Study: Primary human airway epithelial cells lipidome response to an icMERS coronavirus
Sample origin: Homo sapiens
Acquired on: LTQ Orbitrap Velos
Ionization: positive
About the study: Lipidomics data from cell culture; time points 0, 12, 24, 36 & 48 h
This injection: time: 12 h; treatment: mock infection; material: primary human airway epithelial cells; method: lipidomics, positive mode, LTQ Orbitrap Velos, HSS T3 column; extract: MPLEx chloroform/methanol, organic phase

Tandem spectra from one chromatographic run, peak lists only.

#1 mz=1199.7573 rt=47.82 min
323.1744 : 9
374.4348 : 6
547.1737 : 14
567.4342 : 7
595.2405 : 6
605.0876 : 25
607.3096 : 36
624.3217 : 5
625.8827 : 12
689.4124 : 20
785.4319 : 5
796.6238 : 9
841.7153 : 12
843.7115 : 13
848.6010 : 8
879.7723 : 100
880.6672 : 6
881.3461 : 8
886.7930 : 12
921.2091 : 11
924.6188 : 11
927.9484 : 9
945.1719 : 7
982.8030 : 7
1019.1926 : 5
1037.4301 : 21
1048.8544 : 8
1050.5402 : 18
1080.3738 : 7
1115.3746 : 6
1128.6093 : 10
1136.9207 : 9
1140.2334 : 6
1161.7837 : 9
1170.0013 : 11
1182.2039 : 6

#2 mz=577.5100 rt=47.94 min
135.1679 : 6
137.1072 : 6
149.1340 : 7
151.1331 : 7
219.2454 : 6
221.2458 : 8
227.1645 : 6
237.2663 : 12
238.2100 : 14
239.2138 : 33
240.2119 : 21
245.2286 : 11
246.2500 : 9
247.2459 : 6
263.1252 : 20
264.2173 : 18
265.2137 : 22
266.2031 : 13
313.3264 : 6
314.3218 : 10
319.2639 : 28
320.2287 : 28
321.3317 : 17
338.2621 : 6
339.3255 : 55
340.2859 : 100
341.2765 : 44
484.5467 : 6
502.5964 : 11
517.4313 : 17
519.3466 : 8
520.6044 : 15
521.5005 : 8
541.6667 : 11
559.5701 : 53
560.4969 : 24

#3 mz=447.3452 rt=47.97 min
85.0706 : 19
99.0787 : 19
141.0740 : 76
148.9675 : 4
289.0756 : 100
307.1817 : 31

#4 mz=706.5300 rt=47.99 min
124.9995 : 2
184.0728 : 100
185.0765 : 26
186.0773 : 11

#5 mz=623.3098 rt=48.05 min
151.1857 : 3
211.1667 : 2
249.3062 : 5
267.2619 : 76
322.0026 : 38
322.8159 : 3
363.3817 : 3
449.4187 : 2
503.2428 : 3
507.5151 : 3
511.4019 : 7
538.4189 : 3
547.6488 : 2
563.5517 : 15
564.2700 : 2
565.5374 : 8
567.3593 : 77
568.4011 : 3
577.5758 : 3
589.1956 : 3
604.5598 : 9
605.8063 : 62
606.4803 : 100
614.3360 : 5

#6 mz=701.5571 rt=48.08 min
184.0278 : 100
518.5213 : 4
577.5935 : 3
641.6624 : 6
642.5426 : 20
683.6358 : 20
684.6099 : 2

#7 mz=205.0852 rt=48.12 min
109.1254 : 6
134.1735 : 10
143.8972 : 6
145.1720 : 2
146.9368 : 6
148.0886 : 5
149.0737 : 100
151.1825 : 6
163.1811 : 38
164.0462 : 17
169.1941 : 6
177.2236 : 5
187.2223 : 66
195.1037 : 8

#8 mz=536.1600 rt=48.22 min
149.0445 : 48
167.0550 : 19
221.0839 : 10
223.0631 : 9
225.0421 : 3
239.0944 : 6
281.0504 : 54
299.0609 : 100
341.0168 : 6
344.9756 : 20
355.0699 : 2
359.0276 : 15
415.0353 : 43
503.1058 : 3

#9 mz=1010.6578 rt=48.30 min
386.1016 : 18
416.1198 : 17
476.5125 : 23
488.5522 : 40
641.3661 : 19
669.7224 : 19
673.3953 : 18
680.5034 : 24
726.6151 : 87
727.7400 : 43
730.4182 : 21
732.7780 : 20
742.6990 : 16
745.8214 : 29
755.6564 : 24
791.7256 : 26
810.7791 : 40
842.5491 : 27
873.7134 : 21
889.7889 : 16
892.1503 : 33
914.2097 : 40
923.7731 : 37
925.6401 : 100
926.8099 : 34
929.2343 : 47
936.5460 : 32
939.2971 : 21
940.5237 : 23
947.3829 : 22
948.3361 : 18
951.6281 : 44
967.4767 : 34
990.9806 : 20
992.7457 : 98
993.7701 : 74

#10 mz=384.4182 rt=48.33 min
103.0260 : 51
175.1051 : 34
212.2223 : 43
213.1757 : 7
267.1503 : 3
299.2227 : 5
300.3538 : 7
324.3477 : 7
327.1463 : 4
337.2610 : 46
338.2036 : 3
342.3611 : 5
356.4062 : 54
366.4169 : 100
367.3728 : 34

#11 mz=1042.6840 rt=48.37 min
538.6818 : 17
556.6229 : 100
718.0424 : 6
718.7649 : 28
879.8864 : 6
880.7357 : 49
957.7075 : 2
982.6864 : 2
1024.8333 : 6

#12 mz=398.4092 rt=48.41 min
128.0593 : 6
144.0447 : 2
147.1477 : 2
199.0710 : 15
199.9167 : 2
212.1904 : 3
267.1985 : 3
281.2642 : 4
285.3201 : 4
298.2933 : 3
299.1377 : 90
299.7430 : 4
300.3662 : 6
301.2593 : 4
310.3534 : 3
312.7131 : 3
314.0627 : 4
337.3289 : 3
338.3859 : 21
339.2467 : 3
340.4177 : 3
341.3732 : 3
343.2630 : 2
352.3417 : 4
354.3862 : 4
356.3703 : 50
357.2478 : 6
362.4337 : 3
363.3365 : 7
367.3455 : 2
368.4353 : 4
370.3239 : 11
380.4038 : 100
381.4047 : 38
389.9784 : 4

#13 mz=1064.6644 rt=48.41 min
347.0939 : 1
365.1048 : 2
509.1469 : 3
527.1570 : 5
740.5623 : 3
902.6162 : 61
903.6184 : 24
1064.6677 : 100

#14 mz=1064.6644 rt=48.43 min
527.2389 : 3
902.8151 : 100
903.7817 : 44

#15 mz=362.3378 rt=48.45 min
109.1315 : 13
115.1435 : 8
123.0959 : 7
131.0349 : 5
141.0530 : 9
151.1098 : 10
161.1725 : 15
169.0276 : 8
177.1109 : 5
189.2108 : 6
220.2736 : 9
222.1107 : 5
232.1802 : 7
246.2970 : 13
249.0760 : 8
255.2584 : 6
260.2088 : 5
270.2995 : 16
271.1649 : 7
278.7719 : 7
280.1717 : 8
290.2470 : 8
299.1653 : 8
302.2105 : 25
304.2569 : 10
307.1411 : 10
312.3143 : 8
316.2580 : 7
317.2190 : 11
318.3027 : 10
325.3736 : 11
326.9513 : 14
330.3599 : 17
343.6538 : 6
344.3462 : 100
345.2212 : 83

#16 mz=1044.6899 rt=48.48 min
106.9062 : 45
114.8902 : 30
411.3511 : 35
435.1950 : 39
536.0053 : 27
654.6572 : 32
689.8619 : 42
870.2383 : 35
882.5923 : 100
1005.6332 : 31

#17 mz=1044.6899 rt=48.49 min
538.5485 : 12
539.6785 : 10
540.7346 : 16
556.6148 : 53
557.6413 : 93
558.6635 : 100
718.8517 : 16
719.8948 : 26
720.8687 : 28
803.6543 : 2
864.5745 : 5
879.9749 : 3
880.9286 : 7
881.9854 : 21
882.7798 : 77
883.8357 : 11
923.6694 : 3
981.8905 : 3
1020.1166 : 3
1026.8762 : 16

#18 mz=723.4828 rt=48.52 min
133.0868 : 3
135.9599 : 2
146.9814 : 16
184.0729 : 11
185.0777 : 3
237.0817 : 2
291.2307 : 3
382.2039 : 2
449.3603 : 2
539.4462 : 2
540.4741 : 100
594.9248 : 2
603.5297 : 3
649.1345 : 2
664.4658 : 38

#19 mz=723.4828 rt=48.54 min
184.0436 : 3
599.5607 : 10
625.6151 : 7
663.5978 : 9
664.5806 : 100
665.7885 : 5
702.8977 : 2
704.7173 : 3
705.6201 : 24
706.6150 : 18

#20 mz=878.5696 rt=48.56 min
271.2495 : 4
286.9865 : 100
461.3297 : 5
541.4739 : 4
569.3387 : 4
576.0569 : 9
576.7658 : 4
577.6609 : 5
599.3612 : 7
615.7537 : 4
622.3740 : 4
657.2934 : 11
672.3976 : 5
695.6860 : 5
719.6847 : 8
724.5220 : 6
726.6843 : 10
727.8235 : 7
750.9988 : 4
758.7046 : 5
759.6443 : 4
773.4413 : 4
776.0696 : 5
791.6849 : 16
793.6549 : 20
794.2872 : 4
798.3007 : 8
815.6284 : 11
818.5619 : 9
819.7262 : 10
820.6913 : 17
834.7324 : 6
846.8671 : 4
857.2292 : 4
860.6626 : 32
861.7416 : 29

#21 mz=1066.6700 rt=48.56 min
527.1564 : 1
902.6168 : 2
903.6182 : 12
904.6223 : 8
1065.0095 : 1
1065.1125 : 1
1066.6752 : 100

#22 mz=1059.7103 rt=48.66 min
299.3300 : 19
479.3559 : 22
634.5597 : 23
663.5792 : 15
667.5613 : 16
682.2201 : 15
705.4692 : 15
718.4417 : 38
726.6096 : 100
742.8651 : 15
747.6101 : 34
755.4850 : 23
777.5560 : 24
791.5256 : 25
818.5215 : 17
831.4932 : 18
843.6849 : 22
844.6221 : 18
855.8733 : 17
881.4462 : 21
883.8694 : 14
891.7290 : 15
897.5564 : 35
905.7800 : 18
906.7194 : 21
927.4962 : 23
929.8298 : 19
933.6288 : 14
974.6021 : 28
985.2125 : 30
1015.9117 : 29
1017.6555 : 18
1023.6461 : 44
1024.4772 : 16
1025.8945 : 23
1054.5548 : 24

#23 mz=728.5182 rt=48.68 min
184.0028 : 100
543.5436 : 2
544.5168 : 13
545.4999 : 5
667.5914 : 9
668.5044 : 81
669.4998 : 34
710.6683 : 3
711.5873 : 5

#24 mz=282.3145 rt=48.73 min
95.0797 : 5
111.1486 : 4
123.1238 : 3
124.1581 : 6
135.1523 : 3
141.1279 : 4
149.1339 : 3
151.0908 : 7
154.0387 : 3
157.1321 : 4
163.2049 : 8
170.2032 : 13
180.1651 : 4
182.1273 : 9
183.0906 : 10
184.1671 : 7
195.1198 : 6
206.2570 : 11
207.1266 : 6
208.1792 : 7
209.2123 : 3
210.2543 : 19
213.2489 : 3
222.2545 : 30
224.2325 : 10
225.2070 : 26
226.1669 : 5
236.2213 : 10
238.0962 : 5
239.1871 : 8
240.2027 : 14
246.2680 : 8
247.2934 : 60
264.3115 : 35
265.2279 : 100
266.0301 : 3

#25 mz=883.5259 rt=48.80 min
265.0052 : 2
283.0401 : 84
601.6257 : 37
623.6360 : 100
641.6647 : 6

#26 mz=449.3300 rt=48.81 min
85.1041 : 17
99.1109 : 27
109.0018 : 5
123.0028 : 6
142.1303 : 44
143.0329 : 17
149.0197 : 7
150.0173 : 5
165.1672 : 2
169.0660 : 4
179.1373 : 2
199.0488 : 3
231.1770 : 2
232.0099 : 3
263.2429 : 4
287.7062 : 5
289.1020 : 55
290.1529 : 83
291.1328 : 100
307.3203 : 12
308.3197 : 16
309.3150 : 31
339.3468 : 3
349.2087 : 3
351.4337 : 4
375.4091 : 6
386.2876 : 3
389.4043 : 2
406.8742 : 3
417.4819 : 5
431.4518 : 82
432.4203 : 8
433.2160 : 4

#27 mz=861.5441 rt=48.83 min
299.0625 : 9
470.4564 : 5
479.3622 : 16
481.2288 : 4
497.3307 : 6
499.4162 : 6
501.4622 : 5
531.4683 : 3
545.3198 : 3
579.5465 : 8
601.6412 : 20
653.3788 : 3
670.9006 : 5
676.8514 : 7
679.8108 : 4
699.6521 : 100
700.6886 : 5
727.6006 : 5
733.6292 : 4
742.7545 : 8
750.7849 : 3
774.6271 : 22
775.5376 : 6
776.6429 : 99
777.3734 : 6
785.8888 : 5
787.5271 : 3
800.8151 : 3
801.6627 : 6
802.5510 : 3
803.6351 : 6
816.2391 : 8
817.7839 : 6
831.9369 : 3
843.5090 : 25
844.7511 : 32

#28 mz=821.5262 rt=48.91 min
339.3688 : 5
361.4216 : 2
363.3627 : 2
385.3934 : 7
457.3210 : 16
459.3185 : 64
483.3106 : 100
484.2328 : 3
485.3582 : 17
803.7175 : 12

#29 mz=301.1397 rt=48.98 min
69.0797 : 11
107.1080 : 21
113.0789 : 5
140.1397 : 10
143.0403 : 6
151.1841 : 39
178.0288 : 15
188.1771 : 21
196.1806 : 13
197.8850 : 20
199.2215 : 37
203.0145 : 11
213.0490 : 40
215.2005 : 8
243.2057 : 50
244.2980 : 10
258.1254 : 12
259.2244 : 16
272.0874 : 22
282.3256 : 45
283.2767 : 100
284.1026 : 37

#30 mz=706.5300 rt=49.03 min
124.9993 : 5
184.0727 : 100
185.0764 : 25
186.0772 : 12

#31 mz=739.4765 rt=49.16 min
103.0150 : 6
110.8926 : 5
126.1299 : 8
146.9818 : 9
162.9538 : 8
184.0727 : 100
185.0768 : 12
344.3124 : 5
401.2571 : 6
463.2191 : 9
720.5664 : 6

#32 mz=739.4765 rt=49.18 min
184.1075 : 17
281.0665 : 3
340.2985 : 5
364.1719 : 4
375.1573 : 6
376.4043 : 4
425.4162 : 5
449.4773 : 5
457.3511 : 3
477.4626 : 3
501.4449 : 7
510.3662 : 4
537.9531 : 4
556.5790 : 7
569.6295 : 3
598.5905 : 3
607.3953 : 7
608.4165 : 14
609.4692 : 5
615.6240 : 4
620.9680 : 9
651.9597 : 4
665.4675 : 3
679.6936 : 23
680.6105 : 100
681.7372 : 5
682.5702 : 4
693.6084 : 6
696.6166 : 7
703.7745 : 8
710.4600 : 3
720.8291 : 12
721.6383 : 35
722.7155 : 12
726.6118 : 20
730.7861 : 3

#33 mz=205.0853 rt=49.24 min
90.0769 : 7
107.0219 : 6
120.0016 : 6
125.0915 : 11
135.0488 : 35
137.1229 : 8
145.0183 : 11
148.1774 : 6
149.0996 : 83
163.0939 : 26
164.0089 : 24
177.2279 : 20
187.1324 : 100
188.1974 : 38

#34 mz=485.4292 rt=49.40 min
149.1601 : 5
166.1850 : 6
228.1884 : 6
233.2159 : 11
235.1966 : 8
267.2076 : 5
279.3326 : 6
294.2756 : 8
329.2949 : 20
342.2015 : 5
353.2836 : 7
355.3126 : 8
359.3135 : 7
363.4243 : 7
365.2309 : 6
367.4427 : 8
373.2586 : 14
383.1818 : 5
397.3379 : 14
401.1673 : 6
409.3935 : 9
411.0712 : 8
423.4642 : 10
424.4260 : 15
425.4248 : 31
426.2991 : 10
427.4919 : 15
429.3777 : 36
443.3117 : 18
445.9716 : 11
449.4961 : 15
457.5249 : 21
467.5064 : 100
468.4298 : 50
469.4489 : 11
477.1040 : 27

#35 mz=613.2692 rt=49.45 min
239.2091 : 42
339.3915 : 3
340.0091 : 19
355.1436 : 2
356.0741 : 3
357.1556 : 3
358.1361 : 3
594.0635 : 2
594.9422 : 7
596.2122 : 100

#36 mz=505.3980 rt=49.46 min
123.1375 : 2
155.1720 : 3
193.2360 : 3
199.1875 : 2
221.1670 : 6
235.0884 : 4
251.2604 : 4
255.2809 : 2
263.9768 : 3
282.2242 : 8
283.1438 : 8
297.1933 : 5
317.2874 : 3
337.2577 : 2
342.9695 : 2
357.3224 : 3
363.2586 : 2
375.4519 : 3
389.3448 : 2
416.2325 : 2
431.4760 : 4
441.4590 : 8
443.4686 : 3
444.2664 : 3
445.4736 : 15
446.4380 : 2
448.4424 : 4
449.3327 : 7
461.4182 : 4
469.6938 : 5
470.6719 : 3
475.4806 : 4
487.4934 : 100
488.4210 : 3
496.3261 : 2
497.1570 : 26

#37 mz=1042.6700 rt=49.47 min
286.9692 : 2
299.9762 : 3
536.6155 : 5
537.4380 : 3
538.5105 : 11
556.6421 : 13
687.5917 : 2
694.5342 : 2
699.7459 : 3
712.4387 : 2
752.8176 : 4
788.4877 : 4
810.8342 : 3
832.6075 : 5
848.6459 : 2
860.7477 : 4
861.9357 : 4
862.8157 : 6
880.7411 : 19
881.6224 : 5
902.7178 : 2
923.8636 : 3
926.0472 : 4
957.5342 : 12
967.1969 : 2
970.8792 : 3
982.7008 : 6
1024.6951 : 100
1025.6603 : 11

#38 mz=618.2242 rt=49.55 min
103.9416 : 2
106.9036 : 2
142.9205 : 3
149.9035 : 2
154.9478 : 2
308.8777 : 2
326.0806 : 2
328.9607 : 2
425.0427 : 2
490.6607 : 2
618.2245 : 100

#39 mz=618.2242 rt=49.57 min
165.0804 : 6
261.8796 : 12
280.2195 : 10
307.1590 : 8
308.2897 : 12
311.2623 : 9
335.3861 : 6
339.3480 : 6
357.1472 : 9
424.0695 : 9
445.2816 : 6
473.4244 : 6
515.5529 : 13
523.5069 : 10
528.5168 : 8
531.3372 : 6
533.1457 : 14
540.7021 : 6
545.7368 : 6
559.6870 : 35
560.4689 : 32
561.6340 : 11
562.4120 : 13
570.8749 : 9
571.7330 : 6
573.5977 : 6
581.6165 : 9
582.3464 : 15
585.7014 : 14
589.6320 : 9
596.8113 : 7
599.6266 : 40
600.6679 : 100
601.5510 : 33
604.0206 : 9
609.0572 : 12

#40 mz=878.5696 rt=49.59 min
279.2566 : 4
287.0377 : 77
445.2546 : 3
520.1730 : 4
521.3322 : 3
536.5206 : 5
551.4868 : 5
601.7039 : 6
602.5824 : 3
615.5430 : 7
618.8112 : 3
623.4473 : 5
632.8196 : 4
656.5496 : 3
679.4324 : 7
711.7594 : 3
733.6339 : 4
738.7531 : 4
743.7971 : 4
744.6588 : 3
747.5299 : 3
755.7979 : 4
791.9359 : 9
793.6191 : 100
794.5609 : 4
816.7585 : 4
818.7719 : 9
819.6726 : 14
820.6559 : 53
822.1801 : 7
823.0289 : 4
835.7972 : 3
844.8651 : 4
860.2831 : 16
860.9637 : 13
861.7888 : 17
